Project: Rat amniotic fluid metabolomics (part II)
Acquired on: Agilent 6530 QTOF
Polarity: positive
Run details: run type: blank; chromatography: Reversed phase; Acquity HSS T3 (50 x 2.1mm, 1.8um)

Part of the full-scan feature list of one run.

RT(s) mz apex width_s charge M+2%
1131 353.231 8.8e3 8 1 -
1132 191.179 1.6e4 5 1 -
1132 209.190 1.4e4 5 1 -
1132 223.205 1.4e4 4 - -
1132 144.585 1.3e4 4 - -
1132 135.117 8.3e3 5 1 -
1132 153.591 5.8e3 5 2 -
1132 97.982 4.8e3 3 - -
1132 153.127 6.4e3 5 1 -
1132 265.169 3.8e3 4 - -
1133 236.142 4.9e3 3 2 -
1134 230.049 1.2e4 5 1 -
1134 318.138 1.2e4 5 - -
1134 57.070 1.0e4 5 - -
1134 245.086 9.2e3 5 1 -
1134 302.085 5.3e3 5 - -
1134 164.073 4.6e3 5 2 -
1134 347.109 4.0e3 5 - -
1134 161.132 3.9e3 5 1 -
1134 277.112 3.6e3 5 - -
1134 229.120 3.6e3 5 - -
1135 291.092 2.6e4 5 1 -
1135 451.217 2.3e4 4 1 8
1135 327.139 2.2e4 5 1 -
1135 226.112 1.5e4 4 2 -
1135 333.105 1.3e4 5 1 7
1135 144.061 1.2e4 6 - -
1135 345.113 9.9e3 5 - -
1135 123.046 8.8e3 5 - -
1135 343.112 7.1e3 5 1 -
1135 251.107 6.9e3 4 - -
1135 189.022 5.9e3 6 - -
1135 315.156 3.6e3 8 - -
1136 335.221 3.8e3 16 1 -
1136 479.337 6.7e3 5 1 -
1136 355.701 6.1e3 4 2 -
1136 581.301 5.4e3 5 1 -
1137 519.330 1.4e4 5 1 10
1138 488.299 2.1e4 5 1 7
1138 265.179 5.8e3 9 1 -
1138 448.307 1.8e4 5 1 -
1138 504.265 9.2e3 6 1 11
1138 430.296 7.2e3 5 - -
1138 328.230 7.1e3 5 - -
1140 796.436 4.0e3 5 2 -
1141 796.686 5.9e3 7 1 -
1141 275.645 4.8e3 4 - -
1141 371.298 1.3e4 7 1 -
1141 512.335 7.4e3 5 1 -
1142 394.296 6.8e3 5 1 -
1144 97.970 4.5e3 10 - -
1144 343.296 9.0e3 5 1 -
1144 365.277 5.7e3 5 1 -
1145 535.289 6.5e3 5 1 -
1145 257.227 5.1e3 6 - -
1146 265.172 5.0e3 7 1 -
1147 209.190 1.5e4 5 1 -
1147 135.117 7.5e3 5 1 -
1147 153.592 6.4e3 5 - -
1147 191.179 1.4e4 5 1 -
1147 144.586 1.4e4 5 - -
1147 311.155 1.3e4 5 1 -
1147 223.205 1.2e4 5 1 -
1147 153.127 5.7e3 5 1 -
1149 168.984 4.6e3 129 - -
1152 233.189 4.0e3 5 1 -
1152 281.178 4.9e3 4 - -
1152 129.027 3.7e3 64 - -
1153 304.231 7.2e3 4 1 -
1154 299.164 7.3e3 4 1 -
1156 97.970 4.7e3 144 - -
1158 273.183 7.5e3 7 1 -
1160 357.280 2.0e4 5 1 7
1161 375.288 4.8e3 5 1 -
1161 293.208 6.1e3 4 1 -
1162 334.143 1.0e4 5 - -
1162 312.160 9.4e3 5 1 -
1163 331.189 1.9e4 4 1 8
1163 309.207 6.8e3 5 - -
1164 113.964 4.7e3 382 - -
1164 664.301 4.3e3 6 - -
1165 626.354 8.2e3 6 1 -
1166 370.295 5.9e3 5 1 13
1166 534.318 2.1e4 4 1 -
1168 458.348 1.5e4 4 1 6
1168 653.320 3.6e3 5 1 -
1169 637.355 3.9e3 5 1 -
1169 298.274 9.9e3 5 1 -
1171 273.182 1.1e4 5 1 -
1172 317.138 1.4e4 4 1 -
1172 334.143 1.1e4 7 1 -
1172 312.160 1.1e4 7 - -
1172 251.198 4.4e3 5 1 -
1172 289.179 4.4e3 6 1 -
1173 565.306 1.5e4 5 1 10
1173 606.331 8.0e3 5 1 13
1174 293.208 6.0e3 6 1 -
1175 128.987 8.1e3 537 - -
1175 359.221 3.9e3 9 1 -
1176 335.221 8.5e3 6 1 -
1176 158.998 1.5e4 552 - -
1176 357.279 8.5e3 5 1 -
1176 142.971 4.7e3 25 - -
1177 396.312 9.4e3 5 1 6
1177 291.196 2.1e4 5 1 -
1178 185.589 4.7e3 5 2 -
1178 393.161 3.7e3 5 1 -
1181 337.232 6.0e3 6 1 -
1183 178.091 8.3e3 5 - -
1183 140.068 3.6e3 10 - -
1185 616.251 1.1e4 5 1 12
1185 373.201 4.3e3 5 - -
1185 637.226 3.8e3 4 1 -
1186 615.245 1.3e4 5 - -
1187 440.277 4.8e3 5 1 -
1188 324.157 6.5e3 4 - -
1189 264.128 6.1e3 5 - -
1189 330.246 3.7e3 5 - -
1189 317.149 4.0e3 4 - -
1190 179.589 1.1e4 5 - -
1190 389.267 3.8e3 4 1 -
1190 57.071 3.6e3 5 - -
1190 363.150 4.2e3 5 1 -
1191 219.175 1.9e4 4 1 -
1191 211.101 8.3e3 6 1 -
1191 311.128 6.7e3 7 - -
1191 359.218 5.6e3 5 1 -
1191 278.639 5.5e3 5 - -
1191 287.644 5.4e3 4 2 -
1191 293.159 4.5e3 4 - -
1191 309.126 4.2e3 6 1 -
1192 299.120 1.2e4 5 1 -
1192 536.335 1.2e4 5 1 9
1192 558.317 1.0e4 4 1 19
1192 301.183 9.6e3 7 - -
1192 298.135 4.4e3 4 - -
1192 268.101 4.0e3 5 - -
1192 257.106 7.7e3 4 - -
1192 298.132 4.4e3 6 - -
1193 691.446 1.6e4 4 1 13
1193 519.311 4.7e3 6 1 -
1193 312.158 4.1e3 4 - -
1193 351.226 3.8e3 8 - -
1193 597.332 8.0e3 6 1 -
1193 463.341 7.3e3 5 1 -
1193 445.331 7.1e3 4 1 -
1193 520.838 6.3e3 4 2 -
1193 624.313 4.2e3 6 1 43
1193 961.696 4.0e3 4 1 31
1194 335.221 7.7e3 6 1 -
1196 330.247 1.3e4 5 1 9
1199 359.220 4.4e3 5 1 -
1199 332.332 4.3e3 6 1 -
1201 143.994 9.3e3 254 - -
1204 399.182 5.4e3 5 1 -
1205 249.185 1.6e4 5 1 10
1205 71.086 5.2e3 5 - -
1205 317.109 4.3e3 5 - -
1205 271.167 3.8e3 5 - -
1205 279.162 1.9e4 5 - -
1205 149.023 1.5e4 5 - -
1205 365.137 1.5e4 4 1 -
1205 358.134 8.7e3 5 - -
1205 246.008 8.7e3 5 1 -
1206 57.071 4.0e3 6 - -
1206 464.285 3.7e3 6 - -
1206 538.251 3.7e3 9 1 17
1207 802.168 7.4e3 5 1 -
1207 801.919 7.1e3 5 2 -
1207 142.972 4.3e3 27 - -
1209 310.235 6.6e3 5 - -
1209 225.150 4.1e3 5 - -
1211 357.278 5.0e3 5 - -
1211 415.284 4.6e3 4 - -
1211 371.224 3.6e3 7 - -
1212 593.191 9.9e3 6 1 12
1212 547.185 2.3e4 5 1 7
1212 274.097 9.3e3 5 1 -
1212 294.610 6.4e3 5 - -
1212 528.213 4.1e3 4 2 -
1213 307.189 5.2e3 4 - -
1215 276.128 4.2e3 5 - -
1215 235.102 4.1e3 5 - -
1215 265.145 2.7e4 5 1 -
1215 181.568 1.2e4 5 2 -
1215 223.134 5.7e3 5 - -
1215 367.109 5.6e3 5 - -
1215 139.059 4.4e3 5 - -
1216 159.573 5.0e3 3 2 -
1216 352.225 7.6e3 8 1 10
1217 266.208 4.5e3 5 - -
1219 422.327 1.2e4 5 1 7
1220 582.314 3.7e3 4 - -
1221 337.234 1.6e4 4 1 -
1221 244.638 1.3e4 9 2 -
1221 469.295 1.2e4 4 2 -
1221 450.321 8.6e3 5 1 10
1221 413.267 6.0e3 3 - -
1221 506.246 4.3e3 4 1 39
1221 494.286 4.2e3 5 1 -
